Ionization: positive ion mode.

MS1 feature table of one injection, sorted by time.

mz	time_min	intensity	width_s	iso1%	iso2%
130.967	1.51	1.7e1	4	-	-
141.018	1.52	3.4e1	5	-	-
158.962	1.52	2.7e1	12	-	-
113.964	1.52	1.9e1	8	-	-
461.966	1.52	1.7e1	5	-	-
449.971	1.53	4.7e1	5	-	-
143.035	1.53	3.6e1	8	-	-
307.076	1.53	2.3e1	5	-	-
462.981	1.53	2.1e1	6	-	-
114.966	1.53	1.2e1	7	-	-
189.037	1.53	1.1e1	2	-	-
113.024	1.54	4.4e1	5	-	-
450.979	1.54	3.6e1	5	42	-
111.010	1.54	3.4e1	5	-	-
289.982	1.54	1.1e1	5	-	-
405.987	1.55	3.7e1	6	-	-
123.012	1.55	1.4e1	9	-	-
440.987	1.56	2.4e1	5	-	-
588.061	1.56	1.2e1	6	-	-
329.931	1.56	1.1e1	3	-	-
440.000	1.56	2.1e1	6	-	-
147.031	1.56	1.4e1	6	-	-
230.992	1.57	2.8e1	4	-	-
111.008	1.58	4.5e1	8	-	-
157.018	1.58	4.1e1	4	-	-
248.035	1.58	2.2e1	3	-	-
307.079	1.58	1.7e1	9	-	-
436.985	1.58	1.2e1	2	-	-
157.014	1.59	3.9e1	10	-	-
175.025	1.59	2.0e1	5	-	-
201.957	1.60	2.8e1	11	-	-
291.957	1.60	1.8e1	4	-	-
406.145	1.63	1.4e1	4	-	-
128.952	1.64	3.0e1	4	-	-
104.106	1.65	1.6e1	8	-	-
186.959	1.66	1.3e1	4	-	-
277.025	1.66	1.2e1	5	-	-
113.964	1.68	3.1e1	6	-	-
117.936	1.68	1.1e1	6	-	-
141.961	1.72	4.6e1	33	-	-
117.938	1.72	1.3e1	6	-	-
228.967	1.72	2.5e1	5	-	-
338.091	1.72	1.5e1	6	-	-
348.073	1.73	2.6e1	4	-	-
256.132	1.73	2.2e1	5	-	-
113.967	1.77	3.3e1	6	-	-
170.082	1.78	4.3e1	5	19	-
229.033	1.78	1.6e1	4	-	-
169.014	1.78	1.3e1	3	-	-
160.114	1.78	1.2e1	3	-	-
292.134	1.79	3.2e1	4	-	-
104.109	1.79	1.3e1	3	-	-
182.084	1.80	5.0e1	3	-	-
323.082	1.81	5.0e1	4	-	-
121.065	1.81	4.6e1	3	-	-
696.079	1.81	3.4e1	5	-	-
385.087	1.81	3.0e1	3	-	-
290.569	1.81	1.7e1	4	-	-
114.976	1.81	1.3e1	5	-	-
361.004	1.81	1.2e1	4	-	-
148.058	1.81	1.1e1	8	-	-
816.264	1.82	2.9e1	3	-	-
313.574	1.82	1.6e1	4	-	-
130.969	1.83	2.9e1	22	-	-
186.959	1.83	1.3e1	9	-	-
145.015	1.86	1.8e1	9	-	-
409.086	1.88	2.4e1	3	-	-
159.026	1.88	2.0e1	7	-	-
213.125	1.88	1.5e1	6	-	-
199.940	1.88	1.2e1	5	-	-
261.054	1.89	2.5e1	4	-	-
139.020	1.89	1.4e1	4	-	-
124.045	1.89	1.2e1	5	-	-
119.049	1.89	5.3e1	3	-	-
289.974	1.89	4.5e1	4	-	-
298.568	1.89	2.5e1	4	48	-
524.191	1.89	2.4e1	3	-	-
275.018	1.89	2.1e1	4	-	-
275.560	1.89	2.1e1	4	-	-
269.565	1.89	1.8e1	3	-	-
407.996	1.90	5.3e1	3	-	-
269.164	1.90	4.4e1	4	-	-
152.057	1.90	3.8e1	4	-	-
221.097	1.90	3.5e1	4	-	-
538.129	1.90	3.4e1	8	-	-
290.138	1.90	1.7e1	3	-	-
189.959	1.91	3.0e1	4	-	-
217.956	1.91	2.7e1	4	-	-
449.225	1.91	1.9e1	2	-	-
113.964	1.92	4.2e1	7	-	-
205.037	1.92	3.4e1	4	-	-
159.029	1.92	1.5e1	6	-	-
170.047	1.93	4.6e1	4	-	-
189.125	1.94	2.3e1	4	-	-
169.017	1.94	3.5e1	3	-	-
322.081	1.99	1.2e1	5	-	-
121.064	2.00	2.3e1	3	-	-
113.967	2.00	3.6e1	6	-	-
145.932	2.00	1.4e1	5	-	-
165.056	2.00	1.3e1	3	-	-
117.937	2.00	1.3e1	4	-	-
671.204	2.01	1.4e1	4	-	-
111.025	2.01	1.4e1	5	-	-
114.971	2.03	1.2e1	3	-	-
780.322	2.04	3.6e1	4	-	-
258.143	2.04	2.2e1	4	-	-
288.204	2.04	2.2e1	6	-	-
116.071	2.05	2.8e1	5	-	-
435.222	2.09	1.2e1	3	-	-
260.161	2.10	1.1e1	3	-	-
117.934	2.11	1.1e1	7	-	-
241.153	2.11	3.5e1	6	-	-
186.959	2.12	2.1e1	7	-	-
184.062	2.13	3.0e1	2	-	-
153.020	2.13	1.5e1	6	-	-
171.029	2.14	2.6e1	4	-	-
111.023	2.16	2.2e1	8	-	-
203.137	2.17	2.8e1	2	-	-
230.161	2.17	2.7e1	4	-	-
384.010	2.17	1.7e1	3	-	-
141.960	2.18	5.0e1	55	-	-
139.026	2.18	1.1e1	7	-	-
112.960	2.18	1.1e1	9	-	-
322.091	2.21	1.3e1	2	-	-
568.129	2.22	3.4e1	3	-	-
568.144	2.23	1.9e1	4	-	-
209.092	2.25	1.1e1	3	-	-
275.113	2.27	3.4e1	3	-	-
151.095	2.27	1.1e1	3	-	-
203.139	2.27	4.9e1	2	-	-
351.098	2.27	1.4e1	5	-	-
114.970	2.28	1.4e1	6	-	-
143.958	2.28	1.2e1	2	-	-
177.103	2.29	3.9e1	3	-	-
191.085	2.29	1.2e1	4	-	-
323.066	2.30	1.1e1	3	-	-
130.968	2.31	5.4e1	19	-	-
186.960	2.31	2.2e1	5	-	-
115.968	2.32	1.3e1	12	-	-
128.953	2.33	4.8e1	29	-	-
310.145	2.33	1.1e1	3	-	-
112.958	2.33	1.4e1	6	-	-
143.963	2.36	1.3e1	2	-	-
111.021	2.38	2.4e1	5	-	-
141.963	2.38	5.3e1	5	-	-
145.931	2.38	1.8e1	9	-	-
243.045	2.38	1.4e1	7	-	-
217.160	2.39	3.2e1	4	-	-
459.214	2.39	1.3e1	3	-	-
166.086	2.39	1.1e1	4	-	-
186.958	2.41	2.5e1	9	-	-
117.937	2.44	1.3e1	10	-	-
187.061	2.45	3.1e1	3	-	-
112.017	2.47	1.1e1	10	-	-
215.139	2.48	1.6e1	5	-	-
114.970	2.48	1.4e1	9	-	-
186.961	2.49	2.1e1	4	-	-
112.962	2.49	1.6e1	8	-	-
116.071	2.51	1.6e1	2	-	-
189.959	2.52	3.2e1	3	-	-
171.026	2.53	3.4e1	2	-	-
111.984	2.54	1.3e1	9	-	-
168.091	2.57	3.8e1	3	-	-
107.050	2.57	3.2e1	4	-	-
434.163	2.57	2.9e1	3	-	-
331.192	2.57	2.2e1	3	-	-
745.369	2.58	2.6e1	5	-	-
115.964	2.62	1.5e1	4	-	-
338.099	2.63	3.0e1	5	-	-
295.128	2.65	1.6e1	3	-	-
169.051	2.65	2.4e1	3	-	-
114.971	2.65	1.2e1	4	-	-
203.137	2.67	4.9e1	4	-	-
382.168	2.67	3.0e1	4	-	-
155.035	2.67	2.8e1	2	-	-
195.124	2.67	2.2e1	4	-	-
137.022	2.67	1.9e1	2	-	-
171.066	2.69	2.1e1	3	-	-
202.108	2.72	3.8e1	4	-	-
422.164	2.72	3.1e1	3	-	-
441.151	2.72	2.5e1	3	-	-
461.213	2.72	1.4e1	2	-	-
112.957	2.72	1.2e1	3	-	-
422.153	2.74	2.7e1	4	-	-
405.160	2.74	1.8e1	4	-	-
173.130	2.75	2.3e1	3	-	-
145.933	2.77	1.7e1	4	-	-
171.030	2.78	2.9e1	4	-	-
139.027	2.78	1.1e1	5	-	-
158.082	2.79	2.3e1	6	-	-
274.178	2.79	1.6e1	4	-	-
254.083	2.79	1.2e1	3	-	-
159.030	2.80	3.6e1	3	-	-
117.931	2.80	1.1e1	4	-	-
322.208	2.82	3.0e1	4	-	-
516.226	2.82	2.1e1	6	-	-
114.971	2.82	1.6e1	9	-	-
141.964	2.84	3.9e1	10	-	-
159.030	2.86	2.5e1	3	-	-
186.958	2.87	2.5e1	4	-	-
